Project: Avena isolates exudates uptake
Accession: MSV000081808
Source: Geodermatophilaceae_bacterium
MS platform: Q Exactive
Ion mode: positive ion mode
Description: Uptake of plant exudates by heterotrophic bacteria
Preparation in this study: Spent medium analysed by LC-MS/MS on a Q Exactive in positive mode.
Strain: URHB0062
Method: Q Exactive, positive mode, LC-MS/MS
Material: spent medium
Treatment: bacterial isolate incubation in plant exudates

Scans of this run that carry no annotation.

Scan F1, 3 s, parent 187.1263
strong (>30%): 88.0224 187.1269
medium (5-30%): 83.0864
weak (<5%): 104.9929

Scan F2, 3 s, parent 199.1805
strong (>30%): 74.0974 199.1813
medium (5-30%): 69.0708 100.0763 111.1176
weak (<5%): 75.1011 175.9857

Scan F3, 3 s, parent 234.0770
strong (>30%): 144.9935 234.0771
medium (5-30%): 51.0509 112.0739

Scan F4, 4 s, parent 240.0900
strong (>30%): 73.0294 240.0909
medium (5-30%): 89.0610 168.0695
weak (<5%): 50.9109 55.0356 218.1448

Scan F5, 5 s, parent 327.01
strong (>30%): 98.9850 174.9926
medium (5-30%): 251.0008
weak (<5%): 68.0919 130.9405

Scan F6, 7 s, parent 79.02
strong (>30%): 63.9988 79.0221
medium (5-30%): 61.0117 62.0196
weak (<5%): 62.9911

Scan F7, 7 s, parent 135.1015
strong (>30%): 73.0658 107.0858
medium (5-30%): 50.3136 51.6256 53.8202 75.3692 121.4214

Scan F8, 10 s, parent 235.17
strong (>30%): 235.1696
medium (5-30%): 144.9934
weak (<5%): 108.1286

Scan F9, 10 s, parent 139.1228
strong (>30%): 83.0865 139.1234
medium (5-30%): 55.0553 98.9849 116.9861

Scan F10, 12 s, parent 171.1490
strong (>30%): 89.0717 171.1497
medium (5-30%): 72.0453 83.0863

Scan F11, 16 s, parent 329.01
strong (>30%): 98.9849
medium (5-30%): 174.9927 176.9892 252.9975
weak (<5%): 82.9730 135.1697 160.8964 250.9988 305.6771

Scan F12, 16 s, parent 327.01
strong (>30%): 98.9848 174.9927
medium (5-30%): 251.0004
weak (<5%): 57.0541 180.1269 212.8448 249.8389

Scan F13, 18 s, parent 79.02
strong (>30%): 63.9988 79.0221
medium (5-30%): 61.0117
weak (<5%): 62.0195

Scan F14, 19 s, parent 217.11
strong (>30%): 173.0819 217.1064
medium (5-30%): 111.0449 155.0705 205.1617
weak (<5%): 91.1290 202.8625

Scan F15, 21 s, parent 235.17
strong (>30%): 235.1697
medium (5-30%): 144.9938
weak (<5%): 88.9979 112.0743 179.1079 193.9515 228.7692

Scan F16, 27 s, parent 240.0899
strong (>30%): 240.0906
medium (5-30%): 73.0293 168.0694
weak (<5%): 88.9894 192.9996 236.8748

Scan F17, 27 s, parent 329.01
strong (>30%): 98.9851 174.9930
medium (5-30%): 176.9898
weak (<5%): 69.0332 165.9503 172.8811

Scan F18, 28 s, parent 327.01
strong (>30%): 98.9850 174.9928
medium (5-30%): 251.0005
weak (<5%): 91.0901 203.9958

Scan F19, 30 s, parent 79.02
strong (>30%): 63.9988 79.0222
medium (5-30%): 61.0117
weak (<5%): 53.2097 62.0197

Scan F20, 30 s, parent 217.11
strong (>30%): 217.1065
medium (5-30%): 111.0447 155.0710 173.0809
weak (<5%): 70.0128

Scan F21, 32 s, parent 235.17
strong (>30%): 235.1700
medium (5-30%): 69.9526 144.9936
weak (<5%): 68.9173 175.8346 179.1065

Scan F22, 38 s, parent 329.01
strong (>30%): 98.9849
medium (5-30%): 174.9929 176.9903 252.9984
weak (<5%): 64.9694 251.0004

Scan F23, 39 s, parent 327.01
strong (>30%): 98.9850 174.9926
medium (5-30%): 251.0004
weak (<5%): 51.0321 135.1798 244.0949

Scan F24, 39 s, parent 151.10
strong (>30%): 58.0662 59.0739 89.0608

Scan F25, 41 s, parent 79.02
strong (>30%): 63.9988 79.0221
medium (5-30%): 61.0117 62.0196
weak (<5%): 62.9911

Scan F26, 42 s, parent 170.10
strong (>30%): 72.0454 89.0718 170.0969
medium (5-30%): 83.0863
weak (<5%): 142.8772

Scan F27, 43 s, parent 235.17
strong (>30%): 235.1698
medium (5-30%): 144.9934
weak (<5%): 165.8422 210.7578

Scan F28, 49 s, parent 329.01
strong (>30%): 98.9850 174.9926
medium (5-30%): 176.9899 252.9977
weak (<5%): 130.9446 301.9544 304.0476

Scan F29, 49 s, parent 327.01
strong (>30%): 98.9850 174.9929
medium (5-30%): 251.0004
weak (<5%): 62.9300 120.0395 172.0453 312.0692

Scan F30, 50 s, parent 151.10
strong (>30%): 59.0741 89.0606
medium (5-30%): 58.0663 99.8553 122.0327

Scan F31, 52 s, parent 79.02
strong (>30%): 63.9988 79.0222
medium (5-30%): 61.0118 62.0196

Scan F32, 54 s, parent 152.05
strong (>30%): 152.0478
medium (5-30%): 58.0662 59.0740 89.0606
weak (<5%): 69.9414 73.0510 74.0260 74.0312

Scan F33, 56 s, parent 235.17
strong (>30%): 144.9938 235.1699
medium (5-30%): 57.0708 112.0741
weak (<5%): 53.9586 120.9794

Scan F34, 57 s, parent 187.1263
strong (>30%): 88.0224 187.1270
medium (5-30%): 83.0865
weak (<5%): 104.9934 105.0494

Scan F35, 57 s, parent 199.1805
strong (>30%): 74.0974 199.1813
medium (5-30%): 69.0709 100.0766 111.1176
weak (<5%): 83.0863 175.9862

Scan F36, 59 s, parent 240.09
strong (>30%): 73.0294 240.0908
medium (5-30%): 168.0697
weak (<5%): 54.0263 58.9890 171.2140 234.2511

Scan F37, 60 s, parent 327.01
strong (>30%): 98.9850 174.9924
medium (5-30%): 251.0012
weak (<5%): 156.1099 213.0916 311.3663

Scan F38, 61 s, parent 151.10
strong (>30%): 58.0663 59.0740 89.0606
medium (5-30%): 81.9202 83.8719 144.1884

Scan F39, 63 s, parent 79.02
strong (>30%): 63.9988 79.0222
medium (5-30%): 61.0117 62.0195
weak (<5%): 62.9909

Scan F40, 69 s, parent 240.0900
strong (>30%): 73.0293 240.0905
medium (5-30%): 168.0694
weak (<5%): 89.0608 120.8936

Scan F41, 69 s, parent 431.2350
strong (>30%): 319.1087 375.1730
medium (5-30%): 57.0710 263.0474 335.2806 376.1782 431.2392
weak (<5%): 51.0818 315.7502

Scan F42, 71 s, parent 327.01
strong (>30%): 98.9850 174.9926
medium (5-30%): 251.0016 309.1522
weak (<5%): 107.0496 136.8232 185.0277

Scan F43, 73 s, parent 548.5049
strong (>30%): 107.0498 149.0602 167.0710 419.3525 475.4179
medium (5-30%): 210.1864
weak (<5%): 57.0710 71.0865 163.1128 548.5076

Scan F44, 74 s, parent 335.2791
strong (>30%): 57.0710 71.0865 85.1021 89.0606 133.0864 195.1234 335.2802
medium (5-30%): 83.0864 107.0710 177.1127

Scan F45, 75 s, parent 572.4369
strong (>30%): 71.0865 85.1021 89.0606 133.0864
medium (5-30%): 57.0710 83.0864 117.0916 177.1127 555.4117 572.4387

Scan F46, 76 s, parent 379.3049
strong (>30%): 71.0865 85.1021 89.0605 133.0864 239.1496 379.3065
medium (5-30%): 57.0710 83.0864 141.1642 177.1127

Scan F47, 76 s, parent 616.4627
strong (>30%): 71.0865 85.1021 89.0605 133.0864 616.4649
medium (5-30%): 57.0710 83.0864 117.0917 177.1126 599.4388

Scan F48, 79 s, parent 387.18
strong (>30%): 105.0706 331.1314
medium (5-30%): 175.0160
weak (<5%): 83.0501 106.0739 275.0687 332.1352

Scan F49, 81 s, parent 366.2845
strong (>30%): 57.0710 71.0865 85.1021 89.0606 103.0397 147.1020 163.0970 191.0919 209.1026 349.2585

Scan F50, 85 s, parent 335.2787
strong (>30%): 57.0710 71.0866 85.1021 89.0606 133.0864 195.1234 335.2803
medium (5-30%): 83.0864 107.0711 177.1126

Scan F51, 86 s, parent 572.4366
strong (>30%): 71.0865 85.1021 89.0606 133.0864
medium (5-30%): 57.0710 83.0864 117.0916 177.1126 555.4129 572.4388

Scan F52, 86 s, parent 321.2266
strong (>30%): 89.0605 151.0971 153.1279 197.1542 303.2176
medium (5-30%): 69.0709 133.0864 135.1174 215.1647 304.2206

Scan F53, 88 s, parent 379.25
strong (>30%): 89.0606 133.0865 177.1127
medium (5-30%): 57.0710 71.0865 85.1020 221.1389 239.1497 362.2233 362.7258

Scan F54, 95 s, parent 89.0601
strong (>30%): 70.0662 72.0455 89.0606
weak (<5%): 54.9110 67.0620 69.0707 71.0696 72.0817

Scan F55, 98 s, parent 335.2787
strong (>30%): 57.0710 71.0865 85.1021 89.0606 133.0864 195.1233 335.2798
medium (5-30%): 107.0712 151.0968 177.1126

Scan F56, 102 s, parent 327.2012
strong (>30%): 89.0606 133.0865 327.2032
medium (5-30%): 98.9850 174.9928 177.1127
weak (<5%): 87.0450 90.0640 239.1486 283.1756

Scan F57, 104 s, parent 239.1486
strong (>30%): 89.0606 133.0864
medium (5-30%): 239.1489
weak (<5%): 107.0708 151.0973 177.1125 195.1237

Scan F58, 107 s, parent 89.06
strong (>30%): 70.0661 72.0453
medium (5-30%): 71.0693 72.0816 89.0606

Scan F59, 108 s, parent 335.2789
strong (>30%): 71.0865 85.1021 89.0606 133.0864 195.1234 335.2798
medium (5-30%): 57.0710 107.0709 151.0971 177.1127

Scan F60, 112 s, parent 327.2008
strong (>30%): 89.0605 133.0864
medium (5-30%): 98.9849 177.1126
weak (<5%): 90.0636 134.0896 174.9926 221.1397 239.1492 283.1770

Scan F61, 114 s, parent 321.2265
strong (>30%): 153.1277 197.1540 303.2174
medium (5-30%): 69.0709 89.0605 133.0864 135.1173 151.0969 165.0762 215.1648

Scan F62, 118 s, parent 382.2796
strong (>30%): 153.1279 197.1542 347.2438 365.2544
medium (5-30%): 89.0605 133.0864 135.1174 195.1236 259.1912 348.2471

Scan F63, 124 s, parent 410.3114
strong (>30%): 57.0709 71.0865 85.1020 103.0396 103.0760 207.1235 253.1287 393.2851
medium (5-30%): 89.0605 133.0864

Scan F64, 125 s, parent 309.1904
strong (>30%): 87.0449 89.0606 133.0864 177.1128
medium (5-30%): 115.0761 127.0760 141.0914 175.0970 275.1860 291.1797

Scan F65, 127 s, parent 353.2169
strong (>30%): 89.0606 133.0864
medium (5-30%): 87.0447 115.0758 141.0913 177.1127 195.1238 319.2133 335.2083 335.2794

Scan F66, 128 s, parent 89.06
strong (>30%): 70.0662 72.0454
medium (5-30%): 71.0694 89.0604

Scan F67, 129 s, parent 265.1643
strong (>30%): 73.0294 87.0449 89.0606 131.0707 133.0865 241.9874
medium (5-30%): 59.0503 129.0553 223.9774 247.1542

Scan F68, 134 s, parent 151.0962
strong (>30%): 89.0605 134.0604
weak (<5%): 133.0526

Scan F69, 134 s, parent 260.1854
strong (>30%): 160.0973 260.1862
medium (5-30%): 120.0662
weak (<5%): 57.0710 83.0865 85.0655 103.0397 123.1174 149.0238 243.1424

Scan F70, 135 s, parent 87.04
strong (>30%): 70.0661
weak (<5%): 53.0033 58.0660 69.0346

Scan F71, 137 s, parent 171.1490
strong (>30%): 89.0717 171.1496
medium (5-30%): 72.0453 83.0863
weak (<5%): 55.0554 114.0916 144.0811 154.1228

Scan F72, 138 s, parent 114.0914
strong (>30%): 114.0919
medium (5-30%): 69.0709 73.0657 79.0551 86.0608
weak (<5%): 68.0506 69.0343 74.0608 96.0815 97.0657

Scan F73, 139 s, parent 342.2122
strong (>30%): 89.0605 113.0602 133.0863 307.1760
medium (5-30%): 87.0449 131.0709 177.1127 221.1391 308.1803 325.1865

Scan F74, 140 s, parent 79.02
strong (>30%): 63.9988 79.0221
medium (5-30%): 61.0117 62.0195
weak (<5%): 62.9910

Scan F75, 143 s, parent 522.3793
strong (>30%): 205.1589 223.1704 451.3233 469.3340 487.3428 505.3550 522.3812
medium (5-30%): 175.1488 187.1487 307.2278

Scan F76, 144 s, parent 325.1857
strong (>30%): 87.0449 89.0605 113.0604 133.0862 307.1762
medium (5-30%): 131.0706 177.1124 221.1386 308.1803
weak (<5%): 219.1240

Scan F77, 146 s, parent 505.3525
strong (>30%): 205.1588 451.3237 469.3329 487.3445 505.3513
medium (5-30%): 175.1486 187.1490 223.1693 307.2272 470.3348

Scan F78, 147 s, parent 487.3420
strong (>30%): 469.3330 487.3435
medium (5-30%): 103.0395 109.0293 187.1493 205.1585 223.1702 231.1393 307.2286 451.3233

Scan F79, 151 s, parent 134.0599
strong (>30%): 106.0658 134.0605
medium (5-30%): 79.0551 91.0550 116.0502
weak (<5%): 53.0397 89.0605 105.0706 107.0499 107.0863

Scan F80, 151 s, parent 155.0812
strong (>30%): 155.0819
medium (5-30%): 58.0662 86.0610 95.0611 96.0452 113.0716 126.0555 136.0762 137.0711 138.0793

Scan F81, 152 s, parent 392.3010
strong (>30%): 56.0506 392.3017
medium (5-30%): 57.0710 71.0866 102.0557 149.0238 167.0345 346.2964
weak (<5%): 89.0606 150.0275

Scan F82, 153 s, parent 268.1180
strong (>30%): 72.0454 268.1185
medium (5-30%): 60.0455 102.0557 105.0341 137.0599 164.0706 179.0715 232.0972 250.1084

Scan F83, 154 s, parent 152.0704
strong (>30%): 134.0606
medium (5-30%): 120.0452 133.0526 152.0708
weak (<5%): 58.0662 59.0740 89.0604 104.0502 105.0580 135.0644

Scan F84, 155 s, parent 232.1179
strong (>30%): 84.0453 126.0556 174.0767
medium (5-30%): 89.0608 114.0557 232.1189
weak (<5%): 68.9830 70.0716

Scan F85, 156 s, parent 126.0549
strong (>30%): 108.0451 126.0556
medium (5-30%): 109.0484
weak (<5%): 69.0344 80.0504 81.0344

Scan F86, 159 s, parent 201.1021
strong (>30%): 201.1029
medium (5-30%): 118.0657 137.0713 184.0997
weak (<5%): 84.0455 95.0611 116.0501 130.0656 145.0765 173.0719

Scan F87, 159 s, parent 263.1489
strong (>30%): 87.0450 89.0606 113.0604
medium (5-30%): 131.0710 133.0863 177.1129 263.1500
weak (<5%): 69.0345 114.0642 144.0661

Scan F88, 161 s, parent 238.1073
strong (>30%): 72.0454 238.1082
medium (5-30%): 86.0610 102.0556 107.0500 149.0602 220.0974
weak (<5%): 60.0455 74.0611 190.0869

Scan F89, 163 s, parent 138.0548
strong (>30%): 110.0607 111.0447 138.0554
medium (5-30%): 65.0397 67.0552 82.0661 83.0864 93.0706 120.0447
weak (<5%): 121.0526

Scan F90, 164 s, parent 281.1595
strong (>30%): 103.0397
medium (5-30%): 87.0448 89.0606 113.0602 119.0708 133.0865 147.0657 263.1485 265.0831
weak (<5%): 177.1124

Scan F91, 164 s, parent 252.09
strong (>30%): 172.0397 204.0661 252.0877
medium (5-30%): 59.0502 98.9849
weak (<5%): 89.0607 103.0399 117.0551 121.0399 205.0697

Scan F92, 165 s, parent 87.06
strong (>30%): 87.0562
medium (5-30%): 70.0662
weak (<5%): 59.0614 70.0297

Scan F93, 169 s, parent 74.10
strong (>30%): 74.0974
medium (5-30%): 58.0299
weak (<5%): 56.0505 58.0662 59.0741 66.9061

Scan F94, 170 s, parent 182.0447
strong (>30%): 164.0346 182.0454
medium (5-30%): 71.0502 95.0135 108.0450 110.0608 136.0398 154.0504
weak (<5%): 117.0550 163.0506

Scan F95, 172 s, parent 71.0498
strong (>30%): 71.0501
medium (5-30%): 53.0033
weak (<5%): 53.0397 56.0754 64.9852 67.2069

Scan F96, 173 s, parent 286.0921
strong (>30%): 166.0503 268.0823 286.0930
medium (5-30%): 154.0500 180.0660 184.1707 250.0721
weak (<5%): 85.0295 112.0400 232.0610

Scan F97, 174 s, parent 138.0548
strong (>30%): 110.0607 111.0448 138.0555
medium (5-30%): 82.0660 93.0706 120.0451
weak (<5%): 55.0189 65.0396 67.0552 97.0655

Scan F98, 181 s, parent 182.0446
strong (>30%): 154.0500 164.0347 182.0455
medium (5-30%): 94.0659 100.0512 108.0454 110.0609 121.1018 136.0399 163.0506

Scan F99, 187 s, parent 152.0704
strong (>30%): 134.0605
medium (5-30%): 58.0662 59.0741 104.0501 105.0581 120.0450 133.0527 135.0640 152.0717
weak (<5%): 89.0604

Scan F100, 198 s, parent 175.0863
strong (>30%): 130.0657 132.0450 158.0605 175.0873
medium (5-30%): 98.9848 157.0767
weak (<5%): 84.0457 87.0447 94.0659 145.0764
